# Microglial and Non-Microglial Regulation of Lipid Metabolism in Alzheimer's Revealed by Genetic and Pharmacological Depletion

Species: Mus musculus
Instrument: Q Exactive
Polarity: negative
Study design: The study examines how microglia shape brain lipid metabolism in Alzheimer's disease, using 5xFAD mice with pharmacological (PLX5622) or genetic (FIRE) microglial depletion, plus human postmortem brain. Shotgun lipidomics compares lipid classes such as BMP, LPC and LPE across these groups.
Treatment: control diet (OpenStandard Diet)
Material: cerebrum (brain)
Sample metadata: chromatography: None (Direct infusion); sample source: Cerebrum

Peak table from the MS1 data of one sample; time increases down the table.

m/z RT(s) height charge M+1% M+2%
878.600 66 5.1e4 - - -
761.490 66 4.9e4 - - -
685.443 66 4.7e4 - - -
887.475 66 4.7e4 - - -
602.452 66 4.4e4 - - -
660.947 66 4.3e4 - - -
862.605 66 4.2e4 - - -
749.407 66 3.9e4 - - -
735.441 66 3.9e4 - - -
742.441 66 3.7e4 - - -
710.943 66 3.7e4 - - -
771.391 66 3.6e4 - - -
764.520 66 3.6e4 1 35 -
720.515 66 3.6e4 - - -
804.515 66 3.5e4 - - -
772.525 66 3.4e4 - - -
795.441 66 3.3e4 - - -
613.299 66 3.3e4 - - -
593.284 66 3.2e4 - - -
957.785 66 3.2e4 1 56 -
827.453 66 3.2e4 - - -
773.992 66 3.0e4 - - -
840.527 66 2.9e4 - - -
691.525 66 2.9e4 - - -
586.358 66 2.6e4 - - -
904.946 66 2.6e4 - - -
727.507 66 2.5e4 - - -
742.536 66 2.3e4 - - -
675.443 66 2.1e4 - - -
667.321 66 1.7e4 - - -
832.604 66 1.6e4 - - -
860.432 68 7.1e4 - - -
778.898 68 6.0e4 2 51 -
916.918 68 5.7e4 - - -
659.439 68 5.4e4 - - -
560.953 68 5.1e4 - - -
924.927 68 4.9e4 - - -
975.415 68 3.6e4 - - -
646.952 68 3.6e4 - - -
736.985 68 2.2e4 - - -
727.904 68 2.0e4 - - -
762.400 68 1.6e4 - - -
743.939 69 6.6e4 - - -
768.436 69 6.5e4 - - -
610.950 69 6.4e4 - - -
695.906 69 6.1e4 - - -
651.442 69 5.9e4 - - -
907.924 69 5.8e4 - - -
851.428 69 5.7e4 - - -
994.880 69 5.6e4 - - -
966.915 69 5.6e4 - - -
888.554 69 5.2e4 - - -
884.927 69 5.2e4 - - -
910.429 69 4.9e4 - - -
818.433 69 4.9e4 - - -
559.454 69 4.6e4 - - -
766.929 69 4.5e4 - - -
843.932 69 4.4e4 - - -
550.947 69 4.1e4 - - -
661.904 69 3.7e4 - - -
810.939 69 3.5e4 - - -
912.389 69 3.4e4 - - -
817.577 69 3.3e4 - - -
968.422 69 3.1e4 - - -
668.944 69 3.0e4 - - -
993.923 69 2.9e4 - - -
962.969 69 2.9e4 - - -
734.434 69 2.8e4 - - -
577.954 69 2.7e4 - - -
797.529 69 2.7e4 - - -
746.946 69 2.6e4 - - -
684.437 69 2.5e4 - - -
749.529 69 2.1e4 - - -
895.389 69 1.9e4 - - -
689.386 69 1.9e4 - - -
844.890 72 6.3e4 - - -
951.422 72 5.7e4 - - -
972.831 72 4.6e4 - - -
812.396 72 4.2e4 - - -
745.903 72 7.2e4 - - -
771.391 72 7.1e4 - - -
674.945 72 7.1e4 - - -
685.443 72 7.0e4 - - -
656.940 72 6.9e4 - - -
910.549 72 6.8e4 - - -
659.439 72 6.6e4 - - -
938.829 72 6.6e4 - - -
735.441 72 6.5e4 - - -
695.475 72 6.4e4 - - -
710.371 72 6.2e4 - - -
674.482 72 6.2e4 - - -
891.640 72 6.2e4 - - -
550.947 72 6.1e4 - - -
865.499 72 6.1e4 - - -
796.540 72 6.0e4 - - -
934.422 72 6.0e4 2 62 -
788.972 72 6.0e4 - - -
566.440 72 5.9e4 - - -
834.429 72 5.8e4 2 150 -
750.541 72 5.6e4 - - -
